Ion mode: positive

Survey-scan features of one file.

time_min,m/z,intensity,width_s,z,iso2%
17.10,512.511,4.6e1,5,-,-
17.10,599.511,3.9e1,5,-,-
17.11,671.611,4.8e1,6,-,-
17.11,549.504,4.7e1,9,-,-
17.11,391.279,4.3e1,7,-,-
17.11,496.472,4.2e1,4,-,-
17.11,507.459,3.9e1,5,-,-
17.11,464.393,2.4e1,6,-,-
17.11,393.297,2.0e1,4,-,-
17.12,526.521,5.8e1,12,-,-
17.12,710.677,4.8e1,3,-,-
17.12,535.499,4.3e1,4,-,-
17.12,597.604,4.2e1,14,-,-
17.12,499.378,1.7e1,4,-,-
17.12,368.389,6.3e1,6,-,-
17.12,661.612,5.8e1,5,-,-
17.12,659.615,5.6e1,3,-,-
17.12,651.651,4.9e1,4,-,-
17.12,511.494,3.3e1,2,-,-
17.12,473.352,3.1e1,11,-,-
17.12,525.517,3.0e1,5,-,-
17.13,628.569,5.9e1,12,-,-
17.13,656.606,5.8e1,10,-,-
17.13,631.578,5.8e1,10,-,-
17.13,670.615,5.1e1,6,-,-
17.13,487.362,5.1e1,16,-,-
17.13,158.962,1.4e1,5,-,-
17.14,522.489,5.6e1,9,-,-
17.14,732.695,5.0e1,2,-,-
17.14,696.667,4.4e1,7,-,-
17.14,441.309,4.3e1,5,-,-
17.14,583.592,3.8e1,10,-,-
17.14,533.480,3.7e1,6,-,-
17.14,585.508,3.2e1,5,-,-
17.14,504.442,2.7e1,7,-,-
17.14,493.438,2.0e1,5,-,-
17.14,488.403,1.2e1,4,-,-
17.15,574.521,6.0e1,7,-,-
17.15,546.490,5.3e1,3,-,-
17.15,401.281,4.5e1,8,-,-
17.15,357.259,4.1e1,12,-,-
17.15,424.368,2.5e1,4,-,-
17.15,421.329,2.4e1,3,-,-
17.16,563.525,5.5e1,11,-,-
17.16,611.622,5.0e1,13,-,-
17.16,714.664,4.9e1,3,-,-
17.16,496.479,3.3e1,3,-,-
17.16,484.485,2.2e1,8,-,-
17.16,800.741,1.2e1,4,-,-
17.17,539.534,4.8e1,7,-,-
17.17,601.546,4.8e1,4,-,-
17.17,508.474,3.8e1,13,-,-
17.17,518.450,3.6e1,6,-,-
17.17,408.365,2.6e1,7,-,-
17.17,513.525,1.9e1,4,-,-
17.17,420.312,1.8e1,4,-,-
17.17,706.696,4.6e1,5,-,-
17.17,738.702,3.4e1,7,-,-
17.17,707.492,2.7e1,3,-,-
17.17,777.708,1.8e1,6,-,-
17.18,732.709,4.0e1,7,-,-
17.18,845.641,3.4e1,3,-,-
17.18,791.532,2.3e1,3,-,-
17.18,442.299,2.2e1,7,-,-
17.18,515.436,2.1e1,5,-,-
17.19,701.414,6.1e1,3,-,-
17.19,665.661,5.0e1,13,-,-
17.19,519.451,3.3e1,9,-,-
17.20,654.620,6.3e1,4,-,-
17.20,548.506,5.8e1,7,-,-
17.20,589.534,5.8e1,12,-,-
17.20,744.511,5.2e1,4,-,-
17.20,535.488,3.9e1,5,-,-
17.20,697.643,3.3e1,5,-,-
17.20,313.233,2.8e1,5,-,-
17.20,731.490,2.5e1,3,-,-
17.20,541.543,2.3e1,4,-,-
17.21,659.614,5.5e1,4,-,-
17.21,600.530,5.0e1,7,-,-
17.21,684.617,4.8e1,5,-,-
17.21,742.723,2.7e1,3,-,-
17.22,663.650,5.8e1,6,-,-
17.22,574.514,5.6e1,8,-,-
17.22,730.687,5.2e1,3,-,-
17.22,598.614,4.0e1,7,-,-
17.22,724.673,3.8e1,5,-,-
17.22,598.520,3.1e1,4,-,-
17.22,407.333,1.7e1,6,-,-
17.22,546.496,4.0e1,5,-,-
17.22,545.469,3.7e1,25,-,-
17.22,496.468,3.7e1,5,-,-
17.22,728.687,3.5e1,4,-,-
17.23,680.685,6.3e1,4,-,-
17.23,614.549,5.8e1,10,-,-
17.23,560.507,5.4e1,6,-,-
17.23,677.653,5.3e1,12,-,-
17.23,667.689,3.7e1,4,-,-
17.23,558.488,3.5e1,4,-,-
17.23,507.455,2.8e1,6,-,-
17.23,527.425,1.9e1,5,-,-
